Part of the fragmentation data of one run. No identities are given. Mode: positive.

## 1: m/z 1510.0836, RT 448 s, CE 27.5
113.0375 2
139.7730 3
146.9828 5
158.4544 3
184.0739 100
185.0775 6
186.0782 2
373.8925 2
619.4700 3
624.8803 3
877.2163 3
1117.7676 3

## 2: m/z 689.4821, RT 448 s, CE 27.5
86.0967 4
89.0598 3
91.9473 3
91.9535 5
104.1073 2
184.0740 100
309.2792 5
435.2619 2

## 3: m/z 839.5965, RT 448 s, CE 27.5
63.9064 20
63.9102 21
69.0391 20
74.9529 19
91.9515 100
138.8217 27
182.8084 23
184.0741 81
267.8861 25
418.1570 24
543.4471 23
589.4102 23
779.1967 25
812.7089 25

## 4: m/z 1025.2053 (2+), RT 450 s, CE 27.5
154.0793 5
309.2797 100
310.2823 17
442.6239 6
446.0270 6
569.4591 8
645.6884 8
693.4424 8
753.5262 12
793.4875 9
1183.0186 8

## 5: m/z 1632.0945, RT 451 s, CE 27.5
146.9820 40
326.9332 19
340.5941 16
460.9004 18
516.5683 20
549.7625 17
619.4744 74
620.4777 38
669.4861 100
670.4936 57
711.5023 22
793.4813 28
794.4740 23
1485.6853 23

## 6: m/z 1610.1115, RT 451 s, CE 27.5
149.6386 3
161.4122 3
184.0740 100
185.0767 10
217.2255 4
221.2224 3
235.4580 3
253.9353 4
307.5683 4
406.3219 4
550.4554 5
762.0682 5
986.3181 5

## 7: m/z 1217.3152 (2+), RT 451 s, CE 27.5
340.9393 16
362.3834 20
388.5822 16
558.3523 19
619.4766 69
620.4769 20
635.0551 20
669.4919 100
743.4660 31
802.5415 39
852.5579 30
946.8490 21
1872.5931 25
1885.9525 25

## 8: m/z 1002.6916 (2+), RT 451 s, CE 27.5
161.2020 5
188.9234 5
309.2796 100
310.2840 20
365.5208 8

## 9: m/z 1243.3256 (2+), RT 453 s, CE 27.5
214.1496 60
234.2973 52
567.8130 73
619.4781 73
626.7206 73
669.4891 89
731.1248 67
743.4791 91
1003.6371 81
1017.2074 92
1908.4818 100
2113.4199 100

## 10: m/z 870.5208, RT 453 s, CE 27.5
86.0967 27
89.0598 3
91.9498 7
146.9823 44
184.0737 4
309.2821 3
311.2593 6
439.2230 2
575.1530 2
597.4849 8
619.4717 100
619.5778 3
743.4678 25
802.5421 15

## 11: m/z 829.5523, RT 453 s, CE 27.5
67.0543 4
81.0702 5
86.0967 42
87.1002 5
91.9506 25
146.9822 100
184.0740 76
337.2751 5
338.2784 6
465.2382 3
624.5025 7
645.4824 10
646.4897 74
770.4733 8

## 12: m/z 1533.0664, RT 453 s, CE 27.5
109.6607 25
146.9822 100
291.4139 28
569.4553 47
619.4707 61
620.4714 62
743.4536 32
744.4574 28
752.5156 38
802.5458 29
1074.0126 30
1122.7069 27
1128.0896 26
1381.1606 29

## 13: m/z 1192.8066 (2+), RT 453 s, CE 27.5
164.0144 31
164.1887 31
225.8961 35
273.8257 48
375.9770 45
526.3285 46
619.4705 100
802.5347 66

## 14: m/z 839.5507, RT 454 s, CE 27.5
60.0054 19
68.0186 21
91.9505 100
98.9669 23
184.0740 81
294.8848 28
744.3973 29

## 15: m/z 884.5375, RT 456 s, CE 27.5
84.0737 41
86.0965 52
91.9485 60
91.9535 100
146.9821 68
184.0734 93
247.9248 56
365.3701 44
387.0138 51
614.5266 57
637.0745 43

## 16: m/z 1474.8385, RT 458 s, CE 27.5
138.0560 43
144.0661 37
146.9822 44
186.0768 55
204.0876 100
242.0616 32
264.2686 87
360.9720 33
594.2542 32
595.4678 34
666.1523 37
1126.9426 31
1325.2698 31
1346.6143 41

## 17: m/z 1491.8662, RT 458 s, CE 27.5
146.9825 61
156.1481 29
186.0762 44
204.0874 100
256.3106 31
264.2700 41
528.4736 62
652.4645 46
754.1490 30
1036.6847 30

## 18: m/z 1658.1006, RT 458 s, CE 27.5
146.9815 92
195.9817 26
504.7067 28
615.3068 33
645.1265 27
645.4886 100
646.4880 38
669.4881 99
670.4913 67
737.6033 29
769.4771 38
918.5705 33
1146.5385 37
1239.0494 43

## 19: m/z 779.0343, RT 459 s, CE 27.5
67.0545 2
81.0701 5
86.0967 28
91.9511 4
95.0858 4
121.1016 2
146.9823 100
184.0739 6
237.2215 3
465.2397 3
573.4911 13
595.4713 39
596.4758 11
719.4619 6

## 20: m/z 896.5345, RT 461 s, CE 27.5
81.0702 1
86.0967 25
91.0546 1
91.9519 4
92.0611 2
146.9822 53
203.1805 1
337.2743 4
465.2370 1
489.2367 3
623.5052 8
645.4875 100
769.4811 24
828.5546 14

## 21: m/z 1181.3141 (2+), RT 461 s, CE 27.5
528.4769 8
573.4880 18
595.4716 100
596.4735 30
645.4869 77
646.4867 23
719.4642 62
720.4706 15
769.4801 37
770.4889 11
778.5380 60
779.5394 23
828.5494 30
829.5662 13

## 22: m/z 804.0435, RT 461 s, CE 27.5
86.0966 6
91.9508 4
104.1075 1
125.0002 2
146.9823 4
184.0739 100
185.0772 2
620.4779 2

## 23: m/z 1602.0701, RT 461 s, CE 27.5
146.9816 91
184.0734 53
315.0037 34
380.6706 32
525.7328 30
595.4720 100
645.4891 95
646.4940 47
719.4632 70
778.5397 69
796.4879 37
828.5552 39
959.8632 33
1056.5999 45

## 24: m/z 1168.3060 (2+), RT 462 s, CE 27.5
177.3606 34
211.4109 44
242.6302 33
314.8223 44
409.9999 42
435.0906 48
534.9475 51
569.4655 53
606.1417 50
645.4889 72
713.6735 52
719.4655 100
778.5365 63
1413.3342 69

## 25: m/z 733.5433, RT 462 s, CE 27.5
86.0969 6
91.9491 14
91.9551 10
184.0740 100
185.0780 31
186.0782 28
194.9294 5
331.7661 6
353.0156 6
597.2834 6

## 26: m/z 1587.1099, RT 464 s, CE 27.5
146.9823 20
184.0739 100
185.0774 6
198.0895 5
595.4724 8
596.4708 12
597.4838 5
645.4893 13
646.4911 19
647.4967 9
720.4695 7
770.4853 6
780.5530 5
828.5571 5

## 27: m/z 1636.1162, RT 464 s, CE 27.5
146.9823 45
184.0739 28
198.0900 8
623.5146 8
624.5106 6
645.4874 99
646.4905 100
647.4932 36
769.4797 28
770.4830 28
771.4850 15
828.5532 14
829.5543 21
830.5612 12

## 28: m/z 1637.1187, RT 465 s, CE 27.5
146.9823 45
184.0741 72
198.0903 6
645.4877 78
646.4910 100
647.4932 68
648.4984 15
769.4799 20
770.4824 22
771.4897 22
828.5598 16
829.5624 17
830.5635 15
831.5647 7

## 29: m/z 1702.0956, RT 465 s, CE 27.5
146.9825 19
192.4150 4
199.4567 3
557.9085 4
564.4988 5
623.5062 6
645.4882 100
646.4949 7
714.1556 4
769.4803 36
779.1744 5
828.5500 32
873.3383 6
965.0155 5

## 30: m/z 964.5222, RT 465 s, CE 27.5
86.0967 24
91.9511 46
146.9826 39
150.9986 6
295.1894 7
326.7223 9
465.2296 7
539.0871 7
623.4958 12
645.4869 100
652.7665 7
769.4737 26
796.9899 9
828.5469 20

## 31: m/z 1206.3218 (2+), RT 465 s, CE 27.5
573.4904 8
595.4723 36
596.4755 9
623.5048 6
645.4875 100
646.4912 29
719.4653 20
720.4710 6
769.4802 38
770.4846 12
778.5381 20
779.5396 8
828.5533 37
829.5574 11

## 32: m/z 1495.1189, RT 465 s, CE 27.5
184.0739 100
300.1585 4
362.9441 5
519.6836 4
939.1014 5

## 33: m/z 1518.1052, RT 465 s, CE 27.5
130.7982 25
146.9817 60
158.5072 24
184.0742 37
396.2683 27
431.1407 31
528.4786 100
529.4791 47
645.4824 86
646.4926 49
652.4658 59
653.4700 43
828.5558 35
1174.3153 36

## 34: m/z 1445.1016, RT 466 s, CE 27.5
184.0741 100
645.4872 14
826.9092 10

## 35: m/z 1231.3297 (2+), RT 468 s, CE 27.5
337.2746 3
465.2392 2
489.2447 2
623.5090 6
645.3964 2
645.4874 100
646.4902 29
672.6462 2
769.4802 40
770.4797 13
828.5543 30
829.5556 13
869.4693 2
1446.5924 2

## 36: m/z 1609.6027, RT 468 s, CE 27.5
146.9822 44
184.0734 9
595.4695 29
619.4708 13
620.4739 11
623.5050 8
645.4879 100
646.4906 41
719.4678 9
769.4834 39
770.4835 11
778.5397 12
828.5406 26
829.5553 10

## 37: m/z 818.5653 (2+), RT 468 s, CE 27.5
124.9998 2
184.0739 100

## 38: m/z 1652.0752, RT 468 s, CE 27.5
146.9823 61
184.0734 13
573.4893 14
595.4722 51
645.4860 100
646.4911 16
719.4633 36
769.4775 32
778.5455 42
828.5541 32
941.0391 13
1287.8190 17
1336.9635 16
1379.9807 19

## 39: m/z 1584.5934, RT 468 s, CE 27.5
146.9822 55
198.0897 10
465.2437 5
573.4901 18
595.4714 74
596.4771 8
623.5030 10
645.4874 100
646.4927 13
719.4643 32
720.4735 4
769.4799 33
778.5365 28
828.5546 26

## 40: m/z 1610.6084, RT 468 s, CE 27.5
146.9820 57
184.0739 37
595.4770 26
596.4794 10
620.4780 9
645.4870 100
646.4901 58
647.4999 9
719.4697 11
769.4846 23
770.4904 17
828.5610 19
829.5547 15
1436.7828 9

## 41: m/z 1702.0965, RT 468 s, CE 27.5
146.9814 26
165.0515 5
188.7275 5
193.5084 6
360.1091 7
503.3648 7
645.4876 100
646.4894 41
769.4810 32
770.4903 21
828.5573 22
829.5634 17
1383.2012 9
1610.1329 9

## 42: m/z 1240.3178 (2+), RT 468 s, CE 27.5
441.5370 9
595.4763 37
596.4758 11
623.5231 9
645.4877 100
646.4918 41
652.0212 9
719.4636 21
769.4775 42
770.4823 13
778.5403 26
828.5568 45
829.5613 22
1145.6163 9

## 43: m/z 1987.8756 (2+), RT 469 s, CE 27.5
595.4778 38
645.4819 100
646.4912 27
719.4670 25
769.4866 42
778.5389 53
828.5553 63
829.5602 20
905.3290 18
1131.5935 18
1163.3854 20
1383.2933 18
3639.7114 21

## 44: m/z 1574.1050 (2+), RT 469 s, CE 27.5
226.7998 43
235.2148 50
262.6087 47
343.0561 52
595.4788 100
645.4904 96
664.2448 67
679.9570 58
691.5179 68
769.4821 87
818.9659 62
828.5634 75
1146.1980 76
2302.7327 96

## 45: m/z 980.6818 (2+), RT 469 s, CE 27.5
205.7179 6
226.2117 6
241.0078 7
253.1626 7
309.2794 100
328.3299 8
332.1997 8
374.3851 8
485.4940 9
645.4980 10
723.5711 8
778.8977 10
781.1274 10
1041.5714 9

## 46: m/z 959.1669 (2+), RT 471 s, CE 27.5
133.0862 15
139.9887 4
166.3066 4
170.3531 5
177.1124 6
177.7396 5
179.6147 5
201.1130 6
209.6277 6
281.8040 7
309.2793 100
310.2833 18
1018.8571 8
1545.4961 8

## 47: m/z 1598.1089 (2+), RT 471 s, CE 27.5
595.4661 73
621.4871 81
645.4894 100
646.4905 50
716.1167 30
745.4819 54
769.4762 40
770.4794 34
804.5509 34
828.5541 83
859.0327 33
1778.0845 38
1872.4652 38
2278.9788 38

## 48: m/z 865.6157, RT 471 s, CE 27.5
86.8906 19
88.0164 22
89.0604 22
90.0619 17
91.9524 100
184.0735 82
256.2703 23
385.3965 23
395.0043 23
487.1448 23
746.4769 26

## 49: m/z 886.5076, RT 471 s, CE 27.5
86.0965 38
91.9520 100
146.9824 85
237.1953 19
345.3655 22
621.4803 48
645.4855 57
804.5474 22

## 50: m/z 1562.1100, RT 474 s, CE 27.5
124.9996 3
146.9821 12
184.0739 100
198.0893 3
595.4738 7
596.4737 7
621.4863 8
622.4886 7
623.4891 3
719.4658 3
720.4705 4
745.4803 3
746.4875 4
779.5426 3

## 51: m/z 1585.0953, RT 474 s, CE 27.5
146.9823 74
184.0734 22
198.0896 13
595.4736 26
599.5046 21
619.4789 36
620.4741 19
621.4887 100
622.4927 17
645.4890 39
646.4916 21
745.4845 46
804.5567 33
1047.0428 11

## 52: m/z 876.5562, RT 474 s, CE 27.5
91.9488 100
91.9551 54
125.9112 26
355.9335 28
389.4267 27
459.2525 27
474.9744 27
655.9361 31

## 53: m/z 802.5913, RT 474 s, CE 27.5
86.0966 22
91.9472 6
91.9536 17
116.0314 2
125.0010 3
146.9822 29
184.0740 100
597.4843 3
619.4713 43
623.7964 3

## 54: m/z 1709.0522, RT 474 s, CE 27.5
160.9311 39
198.2690 46
230.9554 48
499.1516 62
552.8770 67
645.4874 69
1299.6942 75
1430.7281 100
1551.5540 75

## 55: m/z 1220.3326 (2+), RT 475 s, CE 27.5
264.2260 28
300.7300 31
403.5601 34
500.7303 29
501.9761 26
621.4913 94
645.4905 100
646.4842 60
769.4761 42
804.5507 67
915.2496 40
1056.6129 40
1463.2294 43
2224.6550 41

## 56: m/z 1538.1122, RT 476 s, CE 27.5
125.0003 3
184.0739 100
185.0774 5
198.0897 2
756.5515 1
782.5640 1
783.5705 1

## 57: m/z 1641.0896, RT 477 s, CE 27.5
124.9999 3
146.9814 1
184.0739 100
185.0772 6
621.4927 2
782.5659 1
783.5787 2
1504.6362 1

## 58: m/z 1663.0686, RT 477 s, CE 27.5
146.9822 70
184.0738 73
257.9730 6
465.2379 13
599.5052 29
600.5135 14
621.4851 100
622.4940 46
660.4415 8
724.2065 8
745.4818 42
746.4845 28
804.5492 41
805.5612 16

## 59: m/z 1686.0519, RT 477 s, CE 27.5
146.9820 61
248.9296 11
369.6624 12
458.0159 13
599.5043 27
600.5147 20
621.4866 100
622.4930 51
745.4824 46
746.4825 21
804.5546 33
805.5547 30
1393.4630 14
1536.8234 14

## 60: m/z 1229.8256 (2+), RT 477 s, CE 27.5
291.8900 4
316.1571 4
502.3313 6
537.3612 4
599.5046 20
600.5071 7
621.4877 100
622.4916 38
745.4816 63
746.4820 22
804.5545 73
804.6976 6
805.5540 32
826.3857 5

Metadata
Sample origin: Mus musculus
Instrument: Thermo Q Exactive Orbitrap
Material: blood plasma
Treatment: vehicle
Medium: high-fat diet
This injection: diet: HFD
Title: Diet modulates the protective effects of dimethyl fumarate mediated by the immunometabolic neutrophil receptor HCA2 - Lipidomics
